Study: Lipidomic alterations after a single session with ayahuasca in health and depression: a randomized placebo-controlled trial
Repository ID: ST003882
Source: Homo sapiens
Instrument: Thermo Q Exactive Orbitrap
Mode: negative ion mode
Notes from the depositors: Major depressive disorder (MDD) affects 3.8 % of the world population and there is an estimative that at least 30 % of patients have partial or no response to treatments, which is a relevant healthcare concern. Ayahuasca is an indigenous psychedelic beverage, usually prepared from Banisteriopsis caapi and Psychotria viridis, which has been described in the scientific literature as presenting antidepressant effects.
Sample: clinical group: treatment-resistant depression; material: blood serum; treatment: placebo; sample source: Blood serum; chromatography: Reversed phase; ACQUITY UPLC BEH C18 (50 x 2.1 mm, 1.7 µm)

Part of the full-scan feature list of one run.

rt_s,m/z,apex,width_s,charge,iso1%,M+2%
723,405.2129,4.5e5,9,-,-,-
723,285.1344,4.1e5,50,-,-,-
723,367.2851,3.7e5,58,-,-,-
723,269.1760,3.7e5,106,-,-,-
723,461.2756,3.2e5,66,-,-,-
723,409.3321,3.1e5,33,-,-,-
723,141.0219,3.1e5,18,-,-,-
723,523.2558,2.7e5,6,-,-,-
723,187.0097,2.7e5,13,-,-,-
723,137.0607,2.6e5,22,-,-,-
723,329.1969,2.6e5,28,-,-,-
723,302.9989,2.6e5,25,-,-,-
723,489.2331,2.4e5,8,-,-,-
723,627.0177,2.4e5,8,-,-,-
723,269.1028,2.3e5,7,-,-,-
723,228.0407,2.3e5,7,-,-,-
723,203.9825,2.2e5,9,-,-,-
723,353.2157,1.9e5,10,-,-,-
724,475.2547,4.4e5,67,-,-,-
724,347.1711,4.0e5,105,-,-,-
724,285.2708,3.9e5,88,-,-,-
724,459.3272,3.9e5,59,-,-,-
724,422.3019,3.4e5,95,-,-,-
724,491.2488,2.8e5,15,-,-,-
724,355.2124,2.6e5,40,-,-,-
724,165.0668,2.6e5,31,-,-,-
724,353.1734,2.5e5,29,-,-,-
724,478.2292,2.5e5,6,-,-,-
724,173.0041,2.3e5,5,-,-,-
724,325.2383,4.2e5,73,-,-,-
724,473.2819,3.8e5,6,-,-,-
724,333.1918,3.8e5,77,-,-,-
724,271.1552,3.0e5,113,-,-,-
724,283.2281,2.8e5,88,-,-,-
724,494.2239,2.8e5,6,-,-,-
724,451.3792,2.6e5,10,-,-,-
724,325.1419,2.4e5,19,-,-,-
724,313.2748,2.2e5,20,-,-,-
724,201.1495,2.1e5,22,-,-,-
724,270.2156,1.7e5,5,-,-,-
725,473.2777,4.5e5,73,-,-,-
725,375.2387,3.7e5,107,-,-,-
725,487.2546,3.1e5,32,-,-,-
725,281.1744,2.9e5,66,-,-,-
725,245.1757,2.3e5,17,-,-,-
725,282.2520,2.3e5,16,-,-,-
725,341.2063,2.1e5,13,-,-,-
726,415.1974,4.5e5,52,-,-,-
726,294.1793,4.1e5,110,-,-,-
726,394.2703,2.7e5,10,-,-,-
726,320.1098,2.5e5,14,-,-,-
726,499.2913,2.2e5,9,-,-,-
726,125.0608,1.9e5,11,-,-,-
727,394.1734,3.9e5,122,-,-,-
727,287.1501,3.4e5,117,-,-,-
727,343.2122,3.1e5,95,-,-,-
727,197.9631,2.7e5,23,-,-,-
727,509.3526,2.7e5,25,-,-,-
727,297.1704,2.6e5,15,-,-,-
727,285.1708,3.6e5,84,-,-,-
727,172.1424,3.5e5,113,-,-,-
727,547.3112,2.8e5,14,-,-,-
727,203.0925,2.2e5,26,-,-,-
727,144.1110,2.1e5,4,-,-,-
728,401.2541,3.0e5,40,-,-,-
728,489.1909,2.9e5,44,-,-,-
728,501.3070,2.3e5,22,-,-,-
728,369.1681,1.9e5,6,-,-,-
729,323.2206,4.4e5,100,-,-,-
729,313.2384,4.1e5,92,-,-,-
729,341.2695,4.0e5,82,-,-,-
729,403.2701,3.8e5,59,-,-,-
729,301.2021,3.4e5,82,-,-,-
729,321.1553,3.3e5,83,-,-,-
729,425.3272,2.8e5,84,-,-,-
729,231.1237,2.5e5,68,-,-,-
729,533.2957,2.5e5,17,-,-,-
729,450.1979,2.5e5,16,-,-,-
729,483.1732,2.3e5,26,-,-,-
729,240.1604,2.3e5,9,-,-,-
729,545.2966,2.2e5,7,-,-,-
729,339.1578,2.2e5,15,-,-,-
729,381.1684,2.2e5,9,-,-,-
729,328.1837,2.1e5,6,-,-,-
729,353.3424,2.0e5,14,-,-,-
729,317.0367,1.9e5,10,-,-,-
729,503.2491,1.7e5,6,-,-,-
729,192.1393,3.8e5,92,-,-,-
729,395.3526,2.0e5,14,-,-,-
729,355.3215,1.9e5,5,-,-,-
729,515.2848,1.9e5,5,-,-,-
729,499.3277,1.8e5,7,-,-,-
730,319.1762,4.0e5,52,-,-,-
730,257.2123,3.7e5,95,-,-,-
730,217.0137,3.6e5,36,-,-,-
730,141.0226,2.9e5,16,-,-,-
730,475.2908,2.7e5,48,-,-,-
730,467.3740,2.5e5,5,-,-,-
730,110.9757,2.3e5,13,-,-,-
730,387.2752,2.2e5,16,-,-,-
